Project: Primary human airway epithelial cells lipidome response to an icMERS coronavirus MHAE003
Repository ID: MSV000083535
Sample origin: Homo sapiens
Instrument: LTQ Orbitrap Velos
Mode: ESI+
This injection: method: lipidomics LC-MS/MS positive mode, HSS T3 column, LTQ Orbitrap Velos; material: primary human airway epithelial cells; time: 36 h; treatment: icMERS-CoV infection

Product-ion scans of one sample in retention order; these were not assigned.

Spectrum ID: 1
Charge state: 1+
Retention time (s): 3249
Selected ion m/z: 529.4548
#m/z height
226.910 5
260.995 6
412.717 100
427.853 7
430.440 4
466.772 10
472.482 4
474.392 4
483.590 8
495.442 4
501.706 5
510.715 10
511.768 29
512.572 9
//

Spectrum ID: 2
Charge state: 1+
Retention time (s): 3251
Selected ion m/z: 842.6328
#m/z height
184.145 11
655.857 10
656.793 18
657.775 100
658.896 3
783.878 3
784.835 6
824.864 9
//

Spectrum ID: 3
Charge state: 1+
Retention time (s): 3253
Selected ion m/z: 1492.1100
#m/z height
732.810 83
733.825 92
734.832 21
746.856 14
747.855 14
758.856 91
759.849 100
760.853 25
772.837 13
773.882 16
915.971 5
916.914 5
941.966 5
1432.480 7
//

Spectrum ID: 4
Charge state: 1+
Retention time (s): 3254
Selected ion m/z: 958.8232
#m/z height
256.205 23
331.659 26
458.674 25
709.036 22
733.775 25
759.812 58
780.754 24
810.819 22
886.568 37
899.013 21
923.955 43
926.978 45
941.090 100
941.749 42
//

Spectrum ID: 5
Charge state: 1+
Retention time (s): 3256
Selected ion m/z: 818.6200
#m/z height
184.090 100
184.886 3
605.634 2
606.894 2
631.903 3
632.889 3
633.872 18
635.687 4
677.805 3
759.844 8
760.806 12
800.952 12
//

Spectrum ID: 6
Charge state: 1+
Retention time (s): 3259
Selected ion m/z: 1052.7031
#m/z height
309.376 12
548.696 40
566.733 7
710.888 7
728.809 2
872.873 9
890.838 14
911.027 4
1021.053 3
1034.959 100
//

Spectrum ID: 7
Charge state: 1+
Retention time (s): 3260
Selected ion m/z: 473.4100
#m/z height
89.024 3
107.002 3
132.124 6
134.958 32
135.921 16
137.064 15
247.218 14
248.226 22
358.159 2
361.441 100
417.425 18
456.382 3
//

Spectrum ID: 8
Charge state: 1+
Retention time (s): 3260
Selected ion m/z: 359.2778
#m/z height
129.004 4
135.137 100
163.197 9
181.814 3
183.202 2
200.168 5
228.089 4
295.274 2
338.691 6
//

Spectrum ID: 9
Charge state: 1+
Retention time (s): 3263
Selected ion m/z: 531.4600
#m/z height
135.145 9
149.088 8
247.284 17
284.206 20
291.363 26
345.279 100
409.660 11
414.740 15
472.579 19
473.652 20
495.591 9
496.565 13
512.420 10
514.516 10
//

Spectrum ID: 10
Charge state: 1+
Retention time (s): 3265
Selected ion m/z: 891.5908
#m/z height
549.857 3
583.676 7
607.523 10
631.877 51
633.238 2
746.924 4
758.856 17
759.850 31
760.811 100
761.869 2
762.803 3
790.926 3
856.047 2
874.045 13
//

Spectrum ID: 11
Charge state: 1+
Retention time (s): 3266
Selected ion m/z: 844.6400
#m/z height
184.108 60
185.084 22
589.749 14
606.644 11
623.805 11
659.773 100
660.593 11
758.889 51
759.879 86
784.825 21
785.909 42
786.917 61
826.978 56
827.852 17
//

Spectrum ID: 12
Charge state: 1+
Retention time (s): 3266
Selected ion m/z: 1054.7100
#m/z height
269.338 3
297.332 2
310.372 5
548.750 6
549.788 11
550.722 10
729.977 4
874.880 6
893.019 10
914.156 3
997.049 2
1037.007 100
1038.276 3
//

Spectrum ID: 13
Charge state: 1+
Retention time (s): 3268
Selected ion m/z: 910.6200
#m/z height
308.319 11
716.749 100
724.692 10
726.005 11
770.000 9
783.880 10
821.257 7
850.811 14
852.144 16
852.965 39
875.977 10
878.903 8
892.966 18
893.908 7
//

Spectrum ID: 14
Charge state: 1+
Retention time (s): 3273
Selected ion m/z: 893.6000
#m/z height
551.070 5
552.999 10
627.872 5
631.813 11
633.220 16
633.875 44
761.878 6
762.893 14
781.985 5
808.821 5
861.901 100
874.744 5
875.966 17
877.022 11
//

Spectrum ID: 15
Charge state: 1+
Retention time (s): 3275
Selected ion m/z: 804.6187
#m/z height
184.124 100
540.531 4
549.686 3
605.858 8
617.796 4
618.853 6
619.801 30
621.731 9
663.799 5
744.726 4
745.795 47
746.934 15
786.856 21
787.844 9
//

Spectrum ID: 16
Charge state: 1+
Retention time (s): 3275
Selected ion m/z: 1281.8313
#m/z height
300.375 46
310.387 33
444.691 74
453.787 31
652.914 33
758.848 100
788.575 33
799.930 46
988.943 62
991.182 66
1123.375 42
1189.262 65
1224.359 48
1264.717 48
//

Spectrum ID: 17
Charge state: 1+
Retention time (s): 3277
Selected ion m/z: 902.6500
#m/z height
117.138 24
118.142 5
124.999 3
184.073 100
185.077 11
278.114 3
281.248 3
290.078 3
309.277 4
785.594 2
//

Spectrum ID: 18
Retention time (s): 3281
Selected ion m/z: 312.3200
#m/z height
118.120 66
127.158 27
152.008 41
159.163 31
178.911 22
194.250 37
221.201 33
223.260 25
244.274 34
265.852 26
267.254 100
267.975 44
290.951 82
//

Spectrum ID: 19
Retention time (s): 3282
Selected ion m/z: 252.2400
#m/z height
140.140 100
196.101 2
//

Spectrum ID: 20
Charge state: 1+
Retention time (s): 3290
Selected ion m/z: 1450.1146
#m/z height
691.983 6
692.800 100
706.862 10
716.894 5
717.824 4
732.863 5
733.834 4
757.966 3
758.848 76
759.813 4
772.931 15
875.880 4
941.973 12
1391.584 5
//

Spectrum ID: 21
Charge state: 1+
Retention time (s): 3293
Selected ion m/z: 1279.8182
#m/z height
538.515 31
567.593 19
610.769 29
785.875 19
846.223 22
977.884 25
980.171 23
987.009 27
988.042 35
989.132 100
989.890 18
1075.165 38
1221.165 17
1244.028 34
//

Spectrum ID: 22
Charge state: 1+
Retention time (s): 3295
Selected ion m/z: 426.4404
#m/z height
86.056 23
151.123 33
253.270 27
254.280 30
334.867 27
349.389 39
354.678 53
366.652 100
378.414 22
390.713 19
391.705 39
394.880 55
396.828 31
418.004 30
//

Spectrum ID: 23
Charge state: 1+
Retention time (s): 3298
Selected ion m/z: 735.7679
#m/z height
166.057 3
184.073 100
185.077 9
186.077 7
256.058 3
259.137 3
364.367 3
368.388 88
369.391 96
398.267 3
443.331 3
498.913 3
509.361 4
606.524 4
//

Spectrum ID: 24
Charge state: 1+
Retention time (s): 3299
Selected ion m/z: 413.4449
#m/z height
129.154 7
203.167 6
212.199 29
247.085 8
255.291 7
283.268 8
301.357 20
317.364 5
353.294 17
356.664 10
369.369 100
370.156 18
382.697 6
396.434 11
//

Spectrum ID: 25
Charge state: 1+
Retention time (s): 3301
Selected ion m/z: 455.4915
#m/z height
198.833 9
201.203 33
213.111 9
218.223 64
219.091 14
246.251 9
273.963 11
328.967 17
340.307 10
385.650 15
394.652 100
398.723 9
412.821 9
423.520 9
//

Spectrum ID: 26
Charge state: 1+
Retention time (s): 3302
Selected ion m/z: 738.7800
#m/z height
95.086 7
120.966 48
145.998 7
146.981 81
164.008 100
184.073 35
185.077 6
279.268 24
533.491 21
555.473 14
575.500 58
597.484 88
679.465 76
695.459 14
//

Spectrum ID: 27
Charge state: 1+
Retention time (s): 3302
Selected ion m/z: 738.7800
#m/z height
597.712 24
615.827 3
679.723 100
680.691 3
695.745 41
720.868 3
//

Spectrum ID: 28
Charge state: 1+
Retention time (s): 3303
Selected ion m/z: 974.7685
#m/z height
281.246 8
282.250 4
309.278 7
310.281 5
368.388 9
383.137 3
439.202 35
495.264 100
551.327 53
607.389 9
//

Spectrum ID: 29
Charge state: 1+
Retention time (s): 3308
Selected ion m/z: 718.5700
#m/z height
184.175 100
185.052 15
575.782 5
576.773 14
577.767 40
//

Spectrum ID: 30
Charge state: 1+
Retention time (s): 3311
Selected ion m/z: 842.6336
#m/z height
184.147 23
504.612 2
587.712 5
655.828 11
656.775 8
657.809 100
658.672 3
784.760 39
810.861 2
825.032 3
//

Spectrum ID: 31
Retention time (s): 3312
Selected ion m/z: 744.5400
#m/z height
184.112 16
185.073 4
601.760 9
602.776 14
603.748 100
604.585 3
//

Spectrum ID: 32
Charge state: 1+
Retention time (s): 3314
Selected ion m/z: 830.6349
#m/z height
184.126 64
564.711 10
575.801 32
631.889 13
643.893 11
644.882 20
645.824 100
647.965 10
732.840 12
743.771 19
771.028 9
771.818 82
772.912 43
812.963 23
//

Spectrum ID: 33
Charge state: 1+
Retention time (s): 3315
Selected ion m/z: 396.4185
#m/z height
123.165 15
226.036 10
240.292 14
308.024 11
341.413 100
350.429 21
353.373 60
354.686 22
361.693 9
363.376 11
368.654 32
377.785 33
380.320 12
//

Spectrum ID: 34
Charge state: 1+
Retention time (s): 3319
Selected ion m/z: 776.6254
#m/z height
125.000 6
184.073 100
185.076 27
186.077 27
187.081 6
//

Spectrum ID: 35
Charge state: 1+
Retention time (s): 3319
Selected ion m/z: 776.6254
#m/z height
184.102 11
185.101 4
186.148 4
591.717 57
592.437 2
635.728 100
733.717 3
758.835 6
//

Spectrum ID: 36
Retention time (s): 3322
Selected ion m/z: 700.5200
#m/z height
335.400 36
336.407 57
337.406 24
366.442 100
367.290 4
390.464 16
391.452 23
392.443 8
559.701 6
681.052 3
681.799 43
682.763 63
683.826 3
//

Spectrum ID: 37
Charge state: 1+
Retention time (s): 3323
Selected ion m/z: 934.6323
#m/z height
541.729 26
605.790 29
610.706 46
629.898 94
759.093 28
840.884 24
843.877 22
876.116 24
876.960 22
878.010 28
900.078 34
902.969 45
917.016 100
917.945 22
//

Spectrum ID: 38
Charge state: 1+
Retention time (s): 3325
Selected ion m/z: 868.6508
#m/z height
184.115 34
602.268 8
612.814 7
627.773 12
683.884 62
808.772 9
810.965 100
833.145 8
834.070 6
835.685 7
837.095 10
850.376 10
851.068 38
852.162 9
//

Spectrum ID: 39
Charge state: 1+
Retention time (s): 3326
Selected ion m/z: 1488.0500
#m/z height
364.415 24
605.830 27
698.739 72
716.762 73
718.948 21
719.906 11
730.939 15
742.796 20
746.823 17
769.002 11
769.936 17
772.929 100
786.976 22
1013.178 21
//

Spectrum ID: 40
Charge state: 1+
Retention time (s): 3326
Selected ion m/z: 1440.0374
#m/z height
557.767 2
601.712 100
680.916 3
698.714 26
718.787 7
719.842 16
720.850 17
721.906 7
733.918 5
734.831 3
741.502 4
742.774 73
785.165 2
965.068 15
//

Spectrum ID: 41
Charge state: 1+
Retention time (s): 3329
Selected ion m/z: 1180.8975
#m/z height
309.380 100
310.066 11
353.423 11
441.477 5
1164.203 6
//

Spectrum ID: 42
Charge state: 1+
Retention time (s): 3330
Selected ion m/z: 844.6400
#m/z height
184.149 41
588.799 2
589.712 6
603.784 10
657.884 9
658.849 13
659.887 100
660.843 3
784.744 5
785.950 6
786.873 5
827.041 30
827.884 3
//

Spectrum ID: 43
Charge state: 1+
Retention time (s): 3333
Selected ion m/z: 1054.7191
#m/z height
550.719 21
568.768 100
730.094 5
730.847 20
892.901 44
1037.230 4
//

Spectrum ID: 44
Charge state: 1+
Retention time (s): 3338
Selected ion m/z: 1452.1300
#m/z height
716.766 8
717.851 13
718.788 100
719.900 3
732.892 13
733.913 3
734.800 69
735.782 12
736.779 3
748.758 13
901.919 4
917.820 10
1393.443 5
//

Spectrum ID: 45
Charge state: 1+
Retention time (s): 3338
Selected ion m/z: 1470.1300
#m/z height
734.845 94
735.810 100
736.777 20
748.816 13
749.841 16
750.827 3
917.896 5
918.946 6
1410.396 5
1411.511 2
//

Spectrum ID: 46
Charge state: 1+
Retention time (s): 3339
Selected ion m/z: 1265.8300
#m/z height
310.676 43
441.652 43
474.362 31
520.599 39
624.554 35
748.813 22
752.680 24
830.679 29
899.869 35
929.899 24
965.979 42
1108.980 26
1237.024 25
1248.265 100
//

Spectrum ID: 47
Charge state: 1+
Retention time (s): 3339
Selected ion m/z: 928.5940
#m/z height
117.138 20
184.073 100
185.077 11
214.028 8
264.268 86
267.302 8
281.246 29
299.777 7
309.278 28
420.845 7
518.576 7
547.016 7
590.556 7
861.329 8
//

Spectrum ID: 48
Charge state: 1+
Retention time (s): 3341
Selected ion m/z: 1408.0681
#m/z height
330.675 6
398.460 6
621.241 6
690.674 18
692.726 12
734.856 100
752.843 10
791.941 6
810.712 21
963.468 6
1117.583 13
1131.026 6
1294.506 16
1402.249 6
//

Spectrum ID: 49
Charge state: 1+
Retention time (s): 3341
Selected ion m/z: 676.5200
#m/z height
364.435 64
365.446 100
366.416 54
367.089 5
535.696 3
657.811 7
658.784 31
//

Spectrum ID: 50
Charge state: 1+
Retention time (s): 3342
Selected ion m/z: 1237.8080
#m/z height
703.707 32
773.681 26
774.733 23
812.876 28
829.942 100
830.698 39
833.070 28
883.610 27
939.938 35
941.201 60
996.860 34
998.128 23
1010.038 22
1028.607 19
//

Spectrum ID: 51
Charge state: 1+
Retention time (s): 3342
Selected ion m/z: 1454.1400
#m/z height
718.874 89
719.859 100
720.842 19
732.840 11
734.003 15
734.850 57
735.844 67
736.858 15
748.824 13
749.929 14
750.887 4
917.967 6
918.939 11
1394.467 6
//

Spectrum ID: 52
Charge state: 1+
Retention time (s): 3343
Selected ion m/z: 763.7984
#m/z height
184.073 75
185.077 11
186.078 2
382.403 100
578.508 3
//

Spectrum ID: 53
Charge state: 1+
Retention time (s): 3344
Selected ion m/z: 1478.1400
#m/z height
718.818 6
719.821 4
734.828 78
735.847 34
736.822 7
742.857 27
743.881 35
744.870 100
748.837 14
749.837 5
758.896 14
917.900 9
927.989 4
1419.499 5
//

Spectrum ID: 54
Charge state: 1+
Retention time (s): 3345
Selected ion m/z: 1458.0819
#m/z height
601.829 26
716.876 19
719.127 10
719.902 21
720.863 14
722.035 33
722.817 12
734.872 100
735.931 32
742.911 54
784.950 11
921.013 11
1398.529 10
1432.069 17
//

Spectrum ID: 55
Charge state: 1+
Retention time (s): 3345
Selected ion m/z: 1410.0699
#m/z height
692.808 20
718.698 25
734.864 35
736.014 51
736.820 29
806.473 7
812.431 5
850.243 13
858.837 100
859.912 38
1064.041 7
1187.195 8
1305.286 6
1349.438 12
//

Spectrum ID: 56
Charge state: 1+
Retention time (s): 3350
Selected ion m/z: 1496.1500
#m/z height
734.857 84
735.831 85
736.827 17
748.851 11
749.874 13
760.873 84
761.864 100
762.860 18
774.871 11
775.876 14
917.897 5
918.898 6
944.917 7
1436.496 8
//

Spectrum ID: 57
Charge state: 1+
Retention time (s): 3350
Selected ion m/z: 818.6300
#m/z height
184.237 5
631.870 14
632.869 18
633.848 100
760.928 11
800.853 3
//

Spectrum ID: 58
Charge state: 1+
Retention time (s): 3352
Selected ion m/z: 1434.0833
#m/z height
603.085 8
692.903 6
716.781 48
718.884 66
730.886 14
731.981 11
733.033 10
759.123 6
760.845 100
820.780 5
882.872 5
900.086 6
902.187 8
1375.431 12
//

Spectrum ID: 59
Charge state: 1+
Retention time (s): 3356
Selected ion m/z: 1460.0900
#m/z height
716.905 7
718.824 59
730.884 12
733.016 6
734.822 6
742.855 42
744.894 9
758.854 6
760.845 100
761.935 6
784.941 5
902.028 6
924.841 4
1401.368 4
//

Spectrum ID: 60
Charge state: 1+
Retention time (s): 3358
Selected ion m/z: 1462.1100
#m/z height
104.107 10
112.117 5
113.069 5
137.084 5
167.002 6
184.073 100
268.927 6
308.065 44
309.070 6
493.404 5
709.540 5
762.726 6
1160.250 8
1298.531 6
//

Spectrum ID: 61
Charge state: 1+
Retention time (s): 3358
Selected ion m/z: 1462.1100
#m/z height
308.179 8
308.937 4
716.842 4
718.791 46
719.820 9
732.911 7
744.903 35
745.949 5
760.849 20
761.850 18
762.795 15
884.867 100
885.841 58
1293.565 4
//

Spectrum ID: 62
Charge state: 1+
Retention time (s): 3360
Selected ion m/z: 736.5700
#m/z height
124.999 2
184.073 100
185.076 26
186.077 10
//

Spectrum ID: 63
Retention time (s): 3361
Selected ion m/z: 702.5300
#m/z height
364.426 3
390.442 72
391.436 100
392.440 72
393.243 3
683.921 8
684.759 35
//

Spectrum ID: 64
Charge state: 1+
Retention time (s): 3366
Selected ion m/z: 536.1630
#m/z height
149.045 50
167.055 19
221.084 11
223.063 10
225.042 4
239.094 6
281.051 54
299.061 100
326.964 3
341.017 7
344.975 21
359.028 15
415.036 42
503.106 3
//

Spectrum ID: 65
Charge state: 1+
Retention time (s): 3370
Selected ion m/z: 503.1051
#m/z height
149.045 100
167.055 37
221.084 21
225.044 2
239.094 13
281.050 49
299.061 93
326.964 7
341.017 10
344.975 50
359.028 25
415.035 45
//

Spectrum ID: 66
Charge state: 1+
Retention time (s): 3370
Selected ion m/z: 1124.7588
#m/z height
244.170 12
356.412 13
518.706 16
604.530 16
617.649 17
638.799 100
684.319 12
715.103 12
813.942 17
890.239 12
927.109 31
963.188 23
1106.904 38
1117.829 38
//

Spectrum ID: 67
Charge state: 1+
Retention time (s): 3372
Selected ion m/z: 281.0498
#m/z height
69.063 16
79.108 7
150.053 9
169.112 9
181.208 60
181.839 44
183.897 42
206.905 100
209.257 20
245.767 10
254.797 7
261.802 7
267.104 21
//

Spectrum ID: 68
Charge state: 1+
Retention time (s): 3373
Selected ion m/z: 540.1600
#m/z height
282.224 2
283.254 10
284.264 4
285.256 5
506.542 4
507.338 36
522.070 6
523.343 100
//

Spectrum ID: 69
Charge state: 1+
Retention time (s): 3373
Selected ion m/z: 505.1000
#m/z height
149.044 100
150.043 16
151.041 23
167.055 34
281.051 22
282.050 15
283.047 26
299.061 45
300.062 22
301.058 57
344.976 16
346.973 38
361.024 19
417.033 48
//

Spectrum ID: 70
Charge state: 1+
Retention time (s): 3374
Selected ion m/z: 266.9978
#m/z height
235.848 100
//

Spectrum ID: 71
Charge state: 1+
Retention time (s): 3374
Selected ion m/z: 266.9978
#m/z height
118.096 10
123.165 39
125.047 29
139.820 24
167.111 100
174.911 28
193.216 81
224.286 70
231.241 38
241.908 24
245.767 21
251.850 14
//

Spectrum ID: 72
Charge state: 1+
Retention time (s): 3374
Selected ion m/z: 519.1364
#m/z height
124.982 4
149.044 61
167.056 16
221.082 9
223.063 7
239.094 5
281.050 45
296.194 4
299.061 100
326.964 5
341.019 8
344.974 27
359.030 13
415.036 19
//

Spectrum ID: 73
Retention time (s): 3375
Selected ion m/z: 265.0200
#m/z height
113.077 59
123.145 54
134.089 20
147.172 41
153.155 39
165.023 24
175.034 12
188.903 50
249.103 33
252.872 11
255.142 100
//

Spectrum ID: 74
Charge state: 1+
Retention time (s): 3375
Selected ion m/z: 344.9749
#m/z height
121.074 7
144.132 8
161.169 17
195.236 9
201.200 13
260.715 12
277.308 7
285.357 19
286.170 15
287.150 6
327.270 100
328.305 19
329.191 23
337.196 8
//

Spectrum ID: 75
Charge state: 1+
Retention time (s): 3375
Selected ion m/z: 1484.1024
#m/z height
742.868 19
744.897 39
760.980 95
761.883 100
762.704 32
909.799 49
1067.679 18
1234.742 52
1244.730 84
1321.632 88
1376.996 27
1381.628 70
1428.134 28
1467.892 30
//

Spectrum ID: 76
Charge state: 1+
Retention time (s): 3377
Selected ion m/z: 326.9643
#m/z height
140.868 1
143.868 1
296.917 1
302.099 1
311.940 3
312.943 1
326.964 100
//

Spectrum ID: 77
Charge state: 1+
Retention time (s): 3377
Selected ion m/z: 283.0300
#m/z height
165.861 20
222.226 29
248.984 29
266.019 100
267.015 55
//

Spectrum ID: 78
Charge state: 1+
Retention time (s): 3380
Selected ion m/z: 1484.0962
#m/z height
552.712 13
716.433 17
721.971 16
749.072 12
760.886 100
763.030 14
766.046 11
782.826 27
1070.557 15
1193.408 8
1197.089 10
1333.910 19
1356.070 18
1440.349 11
//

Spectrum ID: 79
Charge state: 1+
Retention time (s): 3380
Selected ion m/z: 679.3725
#m/z height
322.139 38
324.277 5
537.681 4
623.557 5
661.359 13
662.493 100
//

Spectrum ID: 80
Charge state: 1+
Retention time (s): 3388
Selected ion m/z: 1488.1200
#m/z height
308.204 20
728.848 11
745.964 12
786.870 26
787.947 61
789.064 44
885.033 59
885.992 47
910.877 100
911.891 40
1136.991 9
1178.612 12
1249.432 11
1427.485 27
//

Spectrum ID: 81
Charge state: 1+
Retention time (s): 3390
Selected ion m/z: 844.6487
#m/z height
184.187 100
185.080 8
281.347 3
658.024 9
658.931 12
659.896 71
756.947 4
786.872 75
787.678 3
826.994 5
//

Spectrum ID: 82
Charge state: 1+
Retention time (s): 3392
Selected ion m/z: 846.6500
#m/z height
184.099 100
185.146 22
186.237 15
564.444 7
590.460 7
605.884 5
659.938 5
661.928 48
761.145 6
761.959 9
787.411 17
788.015 14
788.810 15
828.926 50
//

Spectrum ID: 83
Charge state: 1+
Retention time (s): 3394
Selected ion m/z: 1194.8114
#m/z height
563.413 22
619.532 26
675.552 43
729.404 75
731.621 57
784.670 17
785.511 89
787.806 11
841.382 100
842.394 6
843.759 10
897.596 58
899.802 14
953.661 18
//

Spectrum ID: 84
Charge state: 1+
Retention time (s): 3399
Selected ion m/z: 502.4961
#m/z height
265.067 100
361.435 3
485.694 3
//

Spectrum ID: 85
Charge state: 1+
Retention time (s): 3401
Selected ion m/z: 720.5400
#m/z height
95.085 2
124.999 3
184.073 100
185.077 16
186.078 5
577.521 2
578.522 2
579.524 21
//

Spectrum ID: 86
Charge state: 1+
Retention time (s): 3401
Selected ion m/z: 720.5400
#m/z height
184.177 33
185.146 8
577.764 16
578.740 73
579.737 100
580.576 2
//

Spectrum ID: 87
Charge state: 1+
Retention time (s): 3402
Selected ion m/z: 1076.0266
#m/z height
371.275 21
445.268 21
525.047 35
569.555 24
673.112 28
734.723 21
762.844 85
806.977 33
864.890 22
1006.387 33
1013.287 31
1039.999 35
1059.162 100
1074.315 23
//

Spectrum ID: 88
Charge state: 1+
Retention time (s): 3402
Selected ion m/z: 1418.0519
#m/z height
337.418 4
364.381 10
577.731 100
700.762 33
717.543 3
718.736 51
941.045 12
//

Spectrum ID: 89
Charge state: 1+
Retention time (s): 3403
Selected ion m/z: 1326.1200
#m/z height
540.688 5
541.329 5
635.615 5
663.979 3
761.005 9
786.954 100
787.965 61
789.001 41
789.708 6
890.986 6
953.778 3
1215.252 3
1252.418 5
1309.509 6
//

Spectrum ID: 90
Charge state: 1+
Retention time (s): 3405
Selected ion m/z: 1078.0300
#m/z height
495.518 32
517.374 32
575.111 39
592.813 42
603.841 33
656.029 33
667.186 21
856.205 21
884.952 100
892.996 25
909.812 43
917.049 62
929.010 98
1059.682 82
//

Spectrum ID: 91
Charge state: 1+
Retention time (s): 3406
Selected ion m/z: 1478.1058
#m/z height
611.861 8
692.842 17
718.859 34
727.785 6
735.117 7
745.091 7
760.770 100
761.555 12
774.927 6
786.899 19
787.885 9
902.067 7
944.026 6
969.924 7
//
